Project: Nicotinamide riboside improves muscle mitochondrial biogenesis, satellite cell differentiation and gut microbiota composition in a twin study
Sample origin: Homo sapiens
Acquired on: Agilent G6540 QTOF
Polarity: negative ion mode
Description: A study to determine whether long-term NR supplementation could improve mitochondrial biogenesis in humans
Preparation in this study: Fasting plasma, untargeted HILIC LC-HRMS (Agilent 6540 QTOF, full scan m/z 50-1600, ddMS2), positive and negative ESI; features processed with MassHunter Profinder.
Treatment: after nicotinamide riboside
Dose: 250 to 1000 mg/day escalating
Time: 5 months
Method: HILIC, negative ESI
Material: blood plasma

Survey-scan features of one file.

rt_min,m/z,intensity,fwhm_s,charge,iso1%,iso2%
2.44,1017.014,1.2e3,9,-,-,-
2.44,252.989,1.1e3,14,-,-,-
2.45,925.005,1.1e3,15,-,-,-
2.47,572.990,1.5e3,10,-,-,-
2.47,707.001,1.5e3,14,-,-,-
2.47,718.991,1.2e3,6,-,-,-
2.47,897.001,1.1e3,24,-,-,-
2.47,1011.004,1.1e3,36,-,-,-
2.48,758.999,1.4e3,40,-,-,-
2.48,312.988,1.2e3,6,-,-,-
2.48,885.005,1.1e3,13,-,-,-
2.49,923.004,1.2e3,81,-,-,-
2.49,1099.010,1.1e3,10,-,-,-
2.50,305.002,1.2e3,3,-,-,-
2.51,831.009,1.2e3,7,-,-,-
2.51,977.010,1.1e3,12,-,-,-
2.53,761.004,1.3e3,10,-,-,-
2.56,830.999,1.3e3,101,-,-,-
2.56,887.002,1.3e3,48,-,-,-
2.56,877.002,1.3e3,54,-,-,-
2.56,875.002,1.2e3,40,-,-,-
2.56,931.005,1.1e3,24,-,-,-
2.57,410.991,1.5e3,19,-,-,-
2.57,160.842,1.3e3,86,-,-,-
2.57,1033.006,1.1e3,46,-,-,-
2.58,328.987,1.2e3,4,-,-,-
2.59,869.003,1.3e3,186,-,-,-
2.60,588.989,1.4e3,10,-,-,-
2.60,741.000,1.3e3,37,-,-,-
2.60,957.004,1.2e3,64,-,-,-
2.60,1001.005,1.2e3,53,-,-,-
2.61,883.009,1.3e3,7,-,-,-
2.62,254.990,1.5e3,31,-,-,-
2.62,767.000,1.3e3,13,-,-,-
2.63,735.005,1.1e3,4,-,-,-
2.64,478.991,1.4e3,9,-,-,-
2.66,531.003,1.5e3,5,-,-,-
2.68,558.990,1.4e3,10,-,-,-
2.68,290.989,1.4e3,4,-,-,-
2.69,800.999,1.5e3,13,-,-,-
2.69,236.983,1.5e3,7,-,-,-
2.69,827.001,1.5e3,135,-,-,-
2.69,939.002,1.2e3,56,-,-,-
2.71,825.007,1.5e3,11,-,-,-
2.71,927.011,1.2e3,4,-,-,-
2.72,775.001,1.4e3,32,-,-,-
2.72,252.991,1.3e3,4,-,-,-
2.72,246.983,1.3e3,15,-,-,-
2.72,891.002,1.1e3,39,-,-,-
2.72,247.000,1.1e3,17,-,-,-
2.73,595.000,1.4e3,9,-,-,-
2.73,821.001,1.2e3,72,-,-,-
2.73,208.985,1.1e3,43,-,-,-
2.74,328.991,1.3e3,15,-,-,-
2.75,330.987,1.4e3,5,-,-,-
2.75,1029.003,1.1e3,41,-,-,-
2.76,913.001,1.2e3,42,-,-,-
2.77,764.999,1.5e3,59,-,-,-
2.78,817.001,1.5e3,118,-,-,-
2.78,877.003,1.2e3,15,-,-,-
2.79,761.003,1.3e3,5,-,-,-
2.79,935.002,1.2e3,82,-,-,-
2.79,885.004,1.2e3,20,-,-,-
2.80,442.988,1.4e3,11,-,-,-
2.80,778.999,1.4e3,40,-,-,-
2.80,903.004,1.3e3,91,-,-,-
2.80,310.991,1.1e3,12,-,-,-
2.81,252.991,1.5e3,10,-,-,-
2.81,278.991,1.5e3,19,-,-,-
2.81,819.001,1.4e3,86,-,-,-
2.81,619.003,1.3e3,6,-,-,-
2.81,895.000,1.2e3,76,-,-,-
2.82,570.991,1.5e3,20,-,-,-
2.82,286.989,1.2e3,5,-,-,-
2.83,1015.006,1.2e3,31,-,-,-
2.84,709.010,1.5e3,5,-,-,-
2.84,857.006,1.2e3,16,-,-,-
2.84,959.003,1.1e3,79,-,-,-
2.84,943.005,1.1e3,46,-,-,-
2.85,931.001,1.2e3,41,-,-,-
2.86,444.987,1.5e3,12,-,-,-
2.87,380.990,1.3e3,26,-,-,-
2.88,933.009,1.2e3,21,-,-,-
2.89,330.989,1.3e3,7,-,-,-
2.89,911.003,1.3e3,149,-,-,-
2.90,168.990,1.2e3,54,-,-,-
2.90,1019.006,1.2e3,81,-,-,-
2.91,236.981,1.3e3,5,-,-,-
2.91,865.007,1.2e3,17,-,-,-
2.92,322.989,1.3e3,6,-,-,-
2.92,825.008,1.3e3,10,-,-,-
2.92,947.004,1.1e3,45,-,-,-
2.94,734.999,1.5e3,89,-,-,-
2.94,529.000,1.4e3,11,-,-,-
2.94,364.989,1.3e3,4,-,-,-
2.95,446.988,1.4e3,4,-,-,-
2.95,849.000,1.1e3,29,-,-,-
2.96,430.989,1.4e3,4,-,-,-
2.96,845.007,1.3e3,5,-,-,-
2.96,997.004,1.3e3,52,-,-,-
2.97,366.988,1.5e3,7,-,-,-
2.97,402.990,1.5e3,9,-,-,-
2.98,909.003,1.2e3,12,-,-,-
2.98,192.990,1.2e3,52,-,-,-
2.98,312.988,1.2e3,7,-,-,-
2.98,973.010,1.1e3,31,-,-,-
3.01,180.974,1.5e3,39,-,-,-
3.01,608.999,1.4e3,6,-,-,-
3.01,857.004,1.2e3,13,-,-,-
3.01,246.983,1.1e3,8,-,-,-
3.02,1011.003,1.2e3,29,-,-,-
3.03,793.000,1.3e3,35,-,-,-
3.04,236.980,1.2e3,18,-,-,-
3.04,995.004,1.2e3,16,-,-,-
3.05,674.999,1.5e3,54,-,-,-
3.05,606.988,1.4e3,9,-,-,-
3.05,278.990,1.3e3,29,-,-,-
3.05,805.004,1.2e3,6,-,-,-
3.05,955.003,1.2e3,95,-,-,-
3.06,775.000,1.4e3,29,-,-,-
3.07,811.001,1.5e3,95,-,-,-
3.07,476.990,1.5e3,10,-,-,-
3.07,798.999,1.3e3,39,-,-,-
3.08,681.001,1.4e3,5,-,-,-
3.10,723.002,1.3e3,9,-,-,-
3.11,913.000,1.1e3,17,-,-,-
3.12,883.002,1.5e3,56,-,-,-
3.12,897.002,1.4e3,37,-,-,-
3.12,943.000,1.1e3,36,-,-,-
3.12,1015.004,1.1e3,37,-,-,-
3.14,739.003,1.3e3,2,-,-,-
3.15,286.978,1.5e3,7,-,-,-
3.16,891.000,1.1e3,17,-,-,-
3.17,823.006,1.2e3,5,-,-,-
3.19,905.003,1.5e3,83,-,-,-
3.19,891.003,1.1e3,23,-,-,-
3.20,328.989,1.3e3,15,-,-,-
3.21,989.005,1.1e3,40,-,-,-
3.22,861.001,1.5e3,28,-,-,-
3.22,923.007,1.2e3,28,-,-,-
3.22,975.010,1.1e3,4,-,-,-
3.24,322.989,1.5e3,6,-,-,-
3.24,847.004,1.2e3,15,-,-,-
3.25,773.001,1.4e3,18,-,-,-
3.26,835.007,1.1e3,6,-,-,-
3.27,663.003,1.5e3,5,-,-,-
3.27,252.989,1.4e3,22,-,-,-
3.27,843.007,1.1e3,6,-,-,-
3.28,793.001,1.3e3,18,-,-,-
3.29,414.989,1.3e3,10,-,-,-
3.29,1023.005,1.1e3,131,-,-,-
3.30,291.006,1.2e3,5,-,-,-
3.30,1003.005,1.2e3,54,-,-,-
3.31,937.002,1.3e3,40,-,-,-
3.32,236.984,1.5e3,4,-,-,-
3.32,524.989,1.5e3,8,-,-,-
3.32,558.987,1.5e3,6,-,-,-
3.32,753.000,1.3e3,15,-,-,-
3.32,164.836,1.1e3,4,-,-,-
3.32,199.805,1.1e3,3,-,-,-
3.33,759.000,1.5e3,70,-,-,-
3.33,170.945,1.4e3,15,-,-,-
3.33,779.005,1.4e3,9,-,-,-
3.33,865.002,1.3e3,50,-,-,-
3.33,721.001,1.2e3,18,-,-,-
3.33,689.000,1.2e3,13,-,-,-
3.34,803.005,1.4e3,4,-,-,-
3.34,885.000,1.2e3,29,-,-,-
3.34,783.005,1.2e3,6,-,-,-
3.35,304.990,1.3e3,6,-,-,-
3.35,519.000,1.3e3,6,-,-,-
3.35,995.005,1.1e3,34,-,-,-
3.36,859.002,1.3e3,27,-,-,-
3.37,807.000,1.2e3,39,-,-,-
3.38,286.986,1.4e3,7,-,-,-
3.38,877.008,1.2e3,12,-,-,-
3.38,945.001,1.2e3,67,-,-,-
3.39,234.985,1.1e3,23,-,-,-
3.40,693.004,1.2e3,9,-,-,-
3.41,953.001,1.1e3,24,-,-,-
3.43,727.000,1.5e3,21,-,-,-
3.43,909.005,1.3e3,30,-,-,-
3.43,209.004,1.1e3,14,-,-,-
3.44,885.004,1.3e3,50,-,-,-
3.44,877.000,1.2e3,44,-,-,-
3.45,266.990,1.5e3,33,-,-,-
3.45,364.986,1.4e3,5,-,-,-
3.45,302.986,1.3e3,7,-,-,-
3.45,897.002,1.1e3,13,-,-,-
3.47,743.000,1.4e3,67,-,-,-
3.48,1041.005,1.1e3,63,-,-,-
3.49,336.987,1.5e3,4,-,-,-
3.49,278.989,1.2e3,8,-,-,-
3.49,993.002,1.1e3,19,-,-,-
3.50,887.004,1.3e3,73,-,-,-
3.51,682.999,1.5e3,45,-,-,-
3.51,291.008,1.4e3,5,-,-,-
3.51,773.003,1.4e3,7,-,-,-
3.51,236.983,1.3e3,2,-,-,-
3.51,811.000,1.2e3,26,-,-,-
3.52,328.987,1.1e3,9,-,-,-
3.57,971.004,1.1e3,66,-,-,-
3.58,751.000,1.5e3,145,-,-,-
3.59,857.001,1.3e3,141,-,-,-
3.60,723.003,1.4e3,3,-,-,-
3.61,192.990,1.4e3,22,-,-,-
3.61,290.990,1.4e3,3,-,-,-
3.63,286.979,1.4e3,10,-,-,-
3.65,721.002,1.5e3,12,-,-,-
3.65,240.991,1.3e3,21,-,-,-
3.65,901.013,1.2e3,4,-,-,-
3.65,907.004,1.2e3,122,-,-,-
3.65,223.000,1.1e3,28,-,-,-
3.66,725.000,1.4e3,111,-,-,-
3.66,883.001,1.1e3,12,-,-,-
3.67,921.004,1.2e3,184,-,-,-
3.68,208.985,1.1e3,16,-,-,-
3.69,705.000,1.3e3,10,-,-,-
3.70,362.991,1.4e3,15,-,-,-
3.71,691.000,1.3e3,5,-,-,-
3.71,891.003,1.2e3,28,-,-,-
3.72,713.001,1.4e3,20,-,-,-
3.72,977.004,1.4e3,102,-,-,-
3.73,564.999,1.5e3,6,-,-,-
3.73,923.000,1.1e3,7,-,-,-
3.74,442.990,1.5e3,25,-,-,-
3.74,743.003,1.4e3,21,-,-,-
3.74,893.002,1.4e3,70,-,-,-
3.74,656.990,1.3e3,3,-,-,-
3.76,849.001,1.5e3,43,-,-,-
3.76,645.002,1.4e3,4,-,-,-
3.76,851.002,1.4e3,232,-,-,-
3.76,180.974,1.3e3,20,-,-,-
3.76,246.990,1.1e3,6,-,-,-
3.77,939.005,1.3e3,50,-,-,-
3.77,330.990,1.3e3,5,-,-,-
3.79,759.005,1.4e3,9,-,-,-
3.79,779.001,1.3e3,24,-,-,-
3.80,283.000,1.1e3,4,-,-,-
3.81,825.001,1.5e3,71,-,-,-
3.81,240.991,1.4e3,7,-,-,-
3.81,899.001,1.2e3,100,-,-,-
3.81,293.176,1.1e3,75,-,-,-
3.82,825.009,1.2e3,7,-,-,-
3.82,254.988,1.1e3,6,-,-,-
3.83,291.005,1.4e3,9,-,-,-
3.84,780.999,1.4e3,76,-,-,-
3.84,941.003,1.3e3,32,-,-,-
3.85,923.006,1.2e3,13,-,-,-
3.85,987.003,1.1e3,77,-,-,-
3.86,252.985,1.5e3,6,-,-,-
3.86,807.004,1.3e3,31,-,-,-
3.86,983.003,1.2e3,193,-,-,-
3.86,410.988,1.1e3,5,-,-,-
3.87,749.003,1.4e3,15,-,-,-
3.87,895.002,1.3e3,21,-,-,-
3.87,877.003,1.3e3,107,-,-,-
3.87,933.009,1.1e3,39,-,-,-
3.87,981.004,1.1e3,54,-,-,-
3.88,833.001,1.4e3,189,1,40,-
3.88,442.989,1.3e3,6,-,-,-
3.88,1001.004,1.2e3,51,-,-,-
3.89,252.991,1.3e3,4,-,-,-
3.89,837.000,1.3e3,95,-,-,-
3.89,626.991,1.2e3,5,-,-,-
3.89,975.008,1.1e3,8,-,-,-
3.89,959.000,1.1e3,20,-,-,-
3.90,727.002,1.5e3,12,-,-,-
3.90,266.991,1.2e3,28,-,-,-
3.91,286.990,1.3e3,12,-,-,-
3.92,861.001,1.4e3,83,-,-,-
3.92,847.001,1.4e3,122,-,-,-
3.92,889.001,1.3e3,109,-,-,-
3.93,903.004,1.5e3,51,-,-,-
3.93,927.005,1.3e3,75,-,-,-
3.93,993.008,1.2e3,25,-,-,-
3.93,947.013,1.1e3,6,-,-,-
3.94,865.003,1.3e3,78,-,-,-
3.94,935.005,1.3e3,73,-,-,-
3.94,955.003,1.3e3,38,-,-,-
3.95,683.004,1.3e3,7,-,-,-
3.95,879.009,1.1e3,11,-,-,-
3.96,791.001,1.4e3,54,-,-,-
3.96,223.000,1.2e3,6,-,-,-
3.97,839.000,1.4e3,49,-,-,-
3.97,236.981,1.3e3,6,-,-,-
3.97,933.003,1.2e3,47,-,-,-
3.98,738.999,1.5e3,109,-,-,-
3.98,853.001,1.3e3,20,-,-,-
3.98,283.001,1.1e3,7,-,-,-
3.99,823.000,1.4e3,97,-,-,-
3.99,883.002,1.3e3,28,-,-,-
3.99,943.004,1.2e3,69,-,-,-
3.99,985.004,1.1e3,39,-,-,-
4.00,837.006,1.4e3,15,-,-,-
4.00,180.974,1.3e3,20,-,-,-
4.00,1037.002,1.1e3,23,-,-,-
4.01,330.987,1.4e3,4,-,-,-
4.01,915.004,1.3e3,57,-,-,-
4.01,961.001,1.2e3,50,-,-,-
4.02,891.005,1.2e3,13,-,-,-
4.03,416.990,1.5e3,8,-,-,-
4.03,873.004,1.3e3,64,-,-,-
4.04,817.000,1.5e3,97,-,-,-
4.04,867.001,1.4e3,124,-,-,-
4.04,979.003,1.3e3,87,-,-,-
4.04,281.003,1.3e3,6,-,-,-
4.04,969.004,1.2e3,79,-,-,-
4.05,786.999,1.3e3,70,-,-,-
4.05,947.003,1.2e3,59,-,-,-
4.05,252.988,1.2e3,7,-,-,-
4.05,1047.002,1.1e3,9,-,-,-
4.05,989.002,1.1e3,24,-,-,-
4.06,765.000,1.5e3,108,-,-,-
4.06,538.989,1.4e3,12,-,-,-
4.06,806.999,1.3e3,19,-,-,-
4.06,995.002,1.2e3,23,-,-,-
4.06,831.003,1.1e3,5,-,-,-
4.07,844.999,1.5e3,145,-,-,-
4.07,859.003,1.3e3,127,-,-,-
4.07,917.004,1.2e3,56,-,-,-
4.07,1009.004,1.2e3,109,-,-,-
4.07,283.001,1.2e3,7,-,-,-
4.07,953.005,1.1e3,34,-,-,-
4.07,1073.001,1.1e3,5,-,-,-
4.08,278.989,1.4e3,34,-,-,-
4.09,634.991,1.5e3,4,-,-,-
4.09,550.988,1.4e3,6,-,-,-
4.09,957.003,1.2e3,42,-,-,-
4.09,1065.006,1.1e3,64,-,-,-
4.10,346.990,1.5e3,4,-,-,-
4.10,855.001,1.3e3,75,-,-,-
4.10,863.004,1.3e3,7,-,-,-
4.11,801.001,1.5e3,145,-,-,-
4.11,757.000,1.5e3,95,-,-,-
4.11,803.000,1.5e3,73,-,-,-
4.11,931.003,1.3e3,59,-,-,-
4.11,849.001,1.3e3,20,-,-,-
4.11,1003.003,1.1e3,80,-,-,-
4.12,667.003,1.3e3,5,-,-,-
4.13,660.999,1.4e3,34,-,-,-
4.13,743.000,1.4e3,30,-,-,-
4.13,875.002,1.3e3,134,-,-,-
4.13,909.001,1.2e3,23,-,-,-
4.14,1023.003,1.1e3,60,-,-,-
4.15,905.004,1.2e3,43,-,-,-
4.15,1025.006,1.1e3,20,-,-,-
4.16,873.002,1.2e3,24,-,-,-
4.17,526.999,1.3e3,5,-,-,-
4.17,889.002,1.2e3,50,-,-,-
4.17,815.004,1.2e3,5,-,-,-
4.18,274.989,1.5e3,8,-,-,-
4.18,955.002,1.2e3,15,-,-,-
4.20,775.000,1.4e3,71,-,-,-
4.20,281.004,1.2e3,7,-,-,-
4.20,937.003,1.2e3,56,-,-,-
4.21,760.999,1.5e3,46,-,-,-
4.22,799.000,1.4e3,97,-,-,-
4.22,837.001,1.3e3,18,-,-,-
4.23,701.001,1.5e3,12,-,-,-
4.24,871.002,1.4e3,142,-,-,-
4.24,925.003,1.4e3,117,-,-,-
4.24,509.000,1.2e3,5,-,-,-
4.24,841.005,1.2e3,9,-,-,-
4.24,991.005,1.1e3,37,-,-,-
4.25,997.008,1.1e3,46,-,-,-
4.26,919.001,1.2e3,79,-,-,-
4.26,248.999,1.2e3,5,-,-,-
4.28,782.999,1.5e3,60,-,-,-
4.28,609.001,1.4e3,8,-,-,-
4.29,444.988,1.5e3,4,-,-,-
4.29,863.002,1.3e3,76,-,-,-
4.29,771.005,1.2e3,3,-,-,-
4.30,869.002,1.3e3,29,-,-,-
4.31,831.002,1.3e3,23,-,-,-
4.31,896.999,1.2e3,31,-,-,-
4.32,727.000,1.5e3,25,-,-,-
4.32,959.006,1.2e3,17,-,-,-
4.32,840.999,1.1e3,28,-,-,-
4.33,702.991,1.4e3,14,-,-,-
4.33,901.006,1.1e3,21,-,-,-
4.34,807.004,1.4e3,17,-,-,-
4.34,364.988,1.4e3,9,-,-,-
4.34,779.004,1.3e3,5,-,-,-
4.35,843.002,1.4e3,178,-,-,-
4.35,819.006,1.3e3,7,-,-,-
4.36,290.999,1.4e3,9,-,-,-
4.36,977.004,1.2e3,34,-,-,-
4.37,835.001,1.2e3,61,-,-,-
4.37,951.005,1.2e3,32,-,-,-
4.37,246.983,1.2e3,4,-,-,-
4.37,1017.006,1.1e3,70,-,-,-
4.38,478.991,1.5e3,10,-,-,-
4.38,278.991,1.4e3,15,-,-,-
4.39,805.000,1.5e3,138,-,-,-
4.39,808.999,1.3e3,61,-,-,-
4.40,590.987,1.2e3,5,-,-,-
4.40,891.003,1.2e3,41,-,-,-
4.40,1001.004,1.1e3,94,-,-,-
4.41,855.002,1.4e3,62,-,-,-
